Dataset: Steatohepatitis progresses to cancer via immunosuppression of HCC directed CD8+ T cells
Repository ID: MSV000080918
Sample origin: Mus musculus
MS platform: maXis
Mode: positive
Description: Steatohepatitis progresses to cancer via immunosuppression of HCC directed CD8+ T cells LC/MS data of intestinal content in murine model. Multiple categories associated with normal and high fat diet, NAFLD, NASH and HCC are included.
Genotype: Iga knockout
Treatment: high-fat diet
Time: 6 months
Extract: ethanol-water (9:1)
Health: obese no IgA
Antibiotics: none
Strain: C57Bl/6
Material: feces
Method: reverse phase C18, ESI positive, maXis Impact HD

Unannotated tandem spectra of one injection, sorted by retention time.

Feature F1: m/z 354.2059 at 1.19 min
strong (>30%): 166.0872 188.0689 189.1252
medium (5-30%): 112.0503 120.0782 132.1019 136.0737 143.1202 164.1186 171.1233 189.0710 190.1362 193.0945 237.1329

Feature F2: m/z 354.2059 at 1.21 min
strong (>30%): 120.0795 166.0877 188.0687 189.1227
medium (5-30%): 86.0942 110.0706 132.0997 143.1192 164.1124 171.1115 189.0793 190.1262 237.1336 352.1353

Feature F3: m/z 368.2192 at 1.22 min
strong (>30%): 132.1009 203.1380
medium (5-30%): 136.0812 150.0585 157.1364 166.0893 189.0877 204.1429 217.0795 222.0439 339.2281 362.8763 366.1288 366.2058

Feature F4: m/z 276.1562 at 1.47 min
strong (>30%): 132.1010 214.1460 242.1386 260.1494 276.1590
medium (5-30%): 84.0765 86.0947 116.0737 128.1096 129.1017 145.0708 157.1348 173.1282 258.1519

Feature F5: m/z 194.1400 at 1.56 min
strong (>30%): 86.0946 175.1198 194.1418
medium (5-30%): 87.1012 116.0688 129.1015 130.0854 132.0788 135.0416 147.1138 158.0927 159.0915 163.1203 172.1201

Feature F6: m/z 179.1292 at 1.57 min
strong (>30%): 86.0950 179.1289
medium (5-30%): 84.0791 110.0713 119.0473 129.1018 130.0853 147.1132 158.0869
weak (<5%): 115.0542 118.1444 132.0466 157.9993 166.1234

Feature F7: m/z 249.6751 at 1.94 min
strong (>30%): 86.0948 175.1193 199.1810 227.1764
medium (5-30%): 200.1839 228.1772
weak (<5%): 87.0984 115.0862 116.0699 140.0813 158.0929 176.1214

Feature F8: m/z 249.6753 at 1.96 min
strong (>30%): 86.0950 175.1192 199.1808
medium (5-30%): 87.0986 158.0934 200.1834 227.1762
weak (<5%): 112.0857 116.0687 120.0797 129.1039 140.0810 176.1226 228.1790

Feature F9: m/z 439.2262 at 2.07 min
strong (>30%): 354.1727 354.6753
medium (5-30%): 110.0696 143.1170 171.1141 215.1394 227.1033 356.1468 389.6903 437.2430 439.2241
weak (<5%): 328.1888 355.1783 437.2139

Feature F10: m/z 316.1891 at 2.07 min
strong (>30%): 86.0947 116.0698 129.1016 169.1331 175.1181 197.1299 215.1377 216.1243 229.1564 297.6848 298.6873 307.6940 314.2062 316.1894

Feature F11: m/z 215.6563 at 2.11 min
strong (>30%): 86.0946 129.1036 130.0850 143.1167
medium (5-30%): 84.0778 87.1024 144.0821 147.1115 155.9707 171.1122 186.1177 197.1650 207.1189 214.1210

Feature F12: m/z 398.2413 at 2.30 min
strong (>30%): 86.0947 199.1806 227.1761 398.2416
medium (5-30%): 141.1020 175.1194 215.1383 227.1030 228.1798 285.1564 298.2113 384.1886 396.2112 396.7096

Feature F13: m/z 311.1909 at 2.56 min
strong (>30%): 86.0946 110.0701 157.1335 185.1284 235.1196
medium (5-30%): 84.0783 120.0810 129.1017 158.1381 166.0634 207.1240 209.1033 243.1697 306.1555

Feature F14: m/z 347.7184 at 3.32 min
strong (>30%): 86.0943 132.1007 160.1346 251.1499
medium (5-30%): 110.0713 120.0797 129.1032 159.1141 178.1351 187.1069 203.1387 223.1554 282.1728 344.1736

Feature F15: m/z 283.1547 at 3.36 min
strong (>30%): 219.1396
medium (5-30%): 86.0947 120.0854 135.1147 152.0565 164.0860 177.0914 178.0989 189.1322 193.0871 194.1220 198.0438 220.1370 235.1319

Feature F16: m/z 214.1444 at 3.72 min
strong (>30%): 116.0693 214.1452
medium (5-30%): 84.0419 88.9481 94.0706 99.0823 129.1011 151.1098 168.1354 169.1496 179.0745 183.0888 195.1180 210.1102

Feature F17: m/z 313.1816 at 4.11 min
strong (>30%): 211.1124 267.1729 268.1792 313.1810
medium (5-30%): 86.0975 108.0947 116.0678 117.0671 247.2520 250.1665 275.2005 277.1641 281.1785 311.2433

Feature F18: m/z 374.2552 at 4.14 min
strong (>30%): 374.2542
medium (5-30%): 84.0791 85.0283 86.0943 176.1079 179.1391 199.1799 213.1581 231.1582 245.1396 269.1753 277.2166 295.2279 372.1956

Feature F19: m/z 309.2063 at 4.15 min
strong (>30%): 86.0953 119.0673 160.1379 165.1256 167.0406 177.0963 206.1061 216.1318 256.1970 266.1249 290.9326 292.2207 293.2312 299.2484

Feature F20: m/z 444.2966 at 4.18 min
strong (>30%): 444.2968
medium (5-30%): 84.0419 86.0954 102.0536 120.0796 136.0745 253.1028
weak (<5%): 116.0679 143.1204 144.1051 147.1130 197.0791 211.1447 442.2548

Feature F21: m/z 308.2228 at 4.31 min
strong (>30%): 308.2246
medium (5-30%): 84.0798 86.0956 96.0819 119.0870 133.0849 136.0744 146.1086 147.1149 247.1659 289.1705 290.2151 291.2055 292.1911

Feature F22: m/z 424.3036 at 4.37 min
strong (>30%): 86.0947 211.1471 270.1924 297.1412 351.2227 353.2462 370.2483 371.2606 387.2567 389.2715 390.2791 405.2599 422.2918 422.6694

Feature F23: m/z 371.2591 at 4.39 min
strong (>30%): 353.2513 371.2612
medium (5-30%): 95.0842 121.0995 157.1025 159.1158 197.1323 213.1641 225.1574 229.1609 335.2350 354.2567 355.2625 369.2311

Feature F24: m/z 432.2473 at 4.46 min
strong (>30%): 432.2507
medium (5-30%): 133.1000 159.0911 187.1466 228.1443 289.1915 311.2460 317.2104 333.2067 335.2000 416.2431 417.0951 430.2220 430.2843

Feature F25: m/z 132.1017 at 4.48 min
strong (>30%): 86.0945 132.0999
medium (5-30%): 87.0968 90.0525 113.9683 116.0744

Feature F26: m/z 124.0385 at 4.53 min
strong (>30%): 124.0394
weak (<5%): 80.0590 92.0240 99.9472

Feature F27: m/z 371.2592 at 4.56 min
strong (>30%): 353.2481 355.2645 371.2614
medium (5-30%): 95.0852 105.0697 183.1175 199.1472 211.1473 215.1419 252.1850 270.1990 271.2081 335.2382 354.2549

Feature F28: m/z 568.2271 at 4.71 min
strong (>30%): 411.2230 527.1971 545.2083
medium (5-30%): 355.2594 373.2742 393.2128 394.2161 412.2273 429.2322 447.2440 509.1877 528.2043 546.2136 547.2230

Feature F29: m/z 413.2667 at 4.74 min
strong (>30%): 413.2702
medium (5-30%): 116.0696 237.1525 393.2855 395.2582 411.2730
weak (<5%): 128.1110 172.0940 184.1044 187.1498 196.1079 239.1764 261.1291 394.2593

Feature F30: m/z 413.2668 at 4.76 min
strong (>30%): 413.2675
medium (5-30%): 95.0862 135.1171 167.1051 173.1355 185.0737 205.1649 271.0942 277.1792 335.2082 355.2622 411.2898
weak (<5%): 283.1721 343.1872

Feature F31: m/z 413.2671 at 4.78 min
strong (>30%): 413.2669
medium (5-30%): 280.1522 411.2821
weak (<5%): 121.0645 129.1458 133.0960 134.0703 179.1423 205.2023 253.1500 253.1769 337.1237 394.2862 411.1888

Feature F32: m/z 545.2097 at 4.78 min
strong (>30%): 373.2774 411.2267 429.2250 429.3084 430.3015 447.2433 527.1945 542.3094 543.1854 545.2152
medium (5-30%): 229.1327 355.2561 374.2737 465.2475

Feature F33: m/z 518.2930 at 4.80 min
strong (>30%): 518.2972
medium (5-30%): 86.0944
weak (<5%): 169.1093 232.1441 356.2061 356.2717 362.2388 373.2759 463.2591 497.2903 499.2381 501.2959 515.3331 516.3056

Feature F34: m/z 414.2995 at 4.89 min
strong (>30%): 414.2998
weak (<5%): 107.0866 129.0775 131.0823 132.1038 330.2752 377.2255 379.2153 386.2496 394.2606 395.2928 397.3084 406.2410 412.2994

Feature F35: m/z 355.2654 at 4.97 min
strong (>30%): 353.2384 355.2657
medium (5-30%): 131.0857 133.0997 145.1021 147.1208 161.1309 199.1511 211.1481 217.1297 247.1669 299.1960 301.2092 335.2433

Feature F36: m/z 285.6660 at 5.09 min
strong (>30%): 206.1149 215.1198 224.1257 233.1306 242.1357 251.1461 260.1483 272.1561
medium (5-30%): 197.1094 225.1279 245.1440 261.1491 263.1524 274.1543

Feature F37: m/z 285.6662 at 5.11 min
strong (>30%): 215.1214 224.1257 233.1318 242.1370 251.1428 260.1495 263.1510 272.1581
medium (5-30%): 178.0987 206.1139 217.1192 245.1449 253.1136 269.1100

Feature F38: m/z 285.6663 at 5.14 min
strong (>30%): 215.1182 224.1264 233.1298 242.1362 251.1377 260.1448
medium (5-30%): 162.0284 178.0914 206.1172 254.1445 263.1601 272.1559 274.1570 283.1400

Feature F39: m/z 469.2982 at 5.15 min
strong (>30%): 355.2661 410.2589 411.2193 419.2668 419.7652 429.2352 447.2418 457.7903 465.2541
medium (5-30%): 401.2545 428.2721 431.2812 437.2740 448.2499

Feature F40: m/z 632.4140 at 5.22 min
strong (>30%): 355.2668 356.2698 373.2780 447.2401 465.2504 632.4137
medium (5-30%): 429.2274 430.2305 448.2469 463.2353 466.2562 481.2519 482.2490 622.4034

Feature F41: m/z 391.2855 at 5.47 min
strong (>30%): 353.2479 355.2620 371.2577 373.2746 389.2720 391.2874
medium (5-30%): 133.1001 159.1160 335.2404 337.2540 354.2538 356.2672 372.2624 374.2780

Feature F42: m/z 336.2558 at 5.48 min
strong (>30%): 336.2558
medium (5-30%): 93.0667 176.7881 179.1302 215.1851 269.1218 290.2116 291.1853 299.1468 308.2187 317.2194 318.1771 319.2259 334.3102

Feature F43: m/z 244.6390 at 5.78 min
strong (>30%): 233.1307 242.1358
medium (5-30%): 215.1202 224.1248
weak (<5%): 81.0664 191.1047 206.1170 225.1293 234.1318 235.1217

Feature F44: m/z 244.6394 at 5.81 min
strong (>30%): 224.1266 233.1323 242.1359
medium (5-30%): 129.0731 160.9291 170.0782 232.1273
weak (<5%): 79.0538 85.0948 163.0696 200.0642 200.1779 206.1098 224.8597

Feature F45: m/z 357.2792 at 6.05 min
strong (>30%): 355.2618 357.2811
medium (5-30%): 93.0708 107.0844 121.1022 135.1175 147.1154 149.1326 159.1147 181.1222 195.1381 201.1623 221.1529 275.2030

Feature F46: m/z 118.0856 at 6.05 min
strong (>30%): 118.0861
medium (5-30%): 116.5121
weak (<5%): 105.5172

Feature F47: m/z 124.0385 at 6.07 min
strong (>30%): 124.0396
weak (<5%): 80.0486 95.0898 113.9625

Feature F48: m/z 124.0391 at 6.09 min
strong (>30%): 124.0387 124.0876
medium (5-30%): 123.0550 123.0904

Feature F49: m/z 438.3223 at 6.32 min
strong (>30%): 438.3252
medium (5-30%): 85.0282 137.0974 144.0999 159.1241 243.2119 307.2041 337.2469 365.2964 392.3064 421.2891 422.3269 436.2900 436.3201

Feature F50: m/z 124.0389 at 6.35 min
strong (>30%): 124.0389
medium (5-30%): 123.0532 124.0830
weak (<5%): 123.0938

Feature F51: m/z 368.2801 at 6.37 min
strong (>30%): 197.0801 368.2837
medium (5-30%): 145.1033 177.0906 199.1106 230.1519 269.1429 275.2123 305.2542 315.1501 319.1574 331.2282 345.7383 351.2556

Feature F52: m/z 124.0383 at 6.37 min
strong (>30%): 124.0392
medium (5-30%): 84.0768 100.9432 115.0077

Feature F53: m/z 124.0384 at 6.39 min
strong (>30%): 124.0383
medium (5-30%): 84.0450

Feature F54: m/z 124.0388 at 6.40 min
strong (>30%): 124.0375
medium (5-30%): 113.9623

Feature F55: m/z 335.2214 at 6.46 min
strong (>30%): 317.2091 333.2081 335.2169
medium (5-30%): 85.0771 137.0429 143.0912 161.1014 177.0293 185.0989 203.1103 211.0547 299.1966 318.2146 326.2499

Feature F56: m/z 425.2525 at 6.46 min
strong (>30%): 285.2471 425.2534
medium (5-30%): 223.1294 269.1354 278.2145 330.2471 337.1622 347.2574 359.1864 360.1871 389.2850 423.1976 423.2379 423.2653

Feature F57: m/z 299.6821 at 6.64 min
strong (>30%): 224.1334 229.1391 238.1457 247.1455 256.1547 265.1614 280.2665
medium (5-30%): 103.0056 107.0836 177.1280 223.1343 233.1460 280.2353 287.1514

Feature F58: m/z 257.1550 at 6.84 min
strong (>30%): 216.1281 225.1351 234.1393 237.1437 246.1503
medium (5-30%): 161.1319 169.0885 171.0339 171.0924 198.1123 207.1265 237.0848 243.1454 257.1548

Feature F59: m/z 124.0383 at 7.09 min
strong (>30%): 124.0388
weak (<5%): 100.9482

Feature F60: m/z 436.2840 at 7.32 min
strong (>30%): 264.2695 436.2855
medium (5-30%): 121.0998 251.2044 265.2640 282.2798 305.2526 362.2442 399.2910 418.2730 419.3193
weak (<5%): 84.0790 98.9822 155.0069
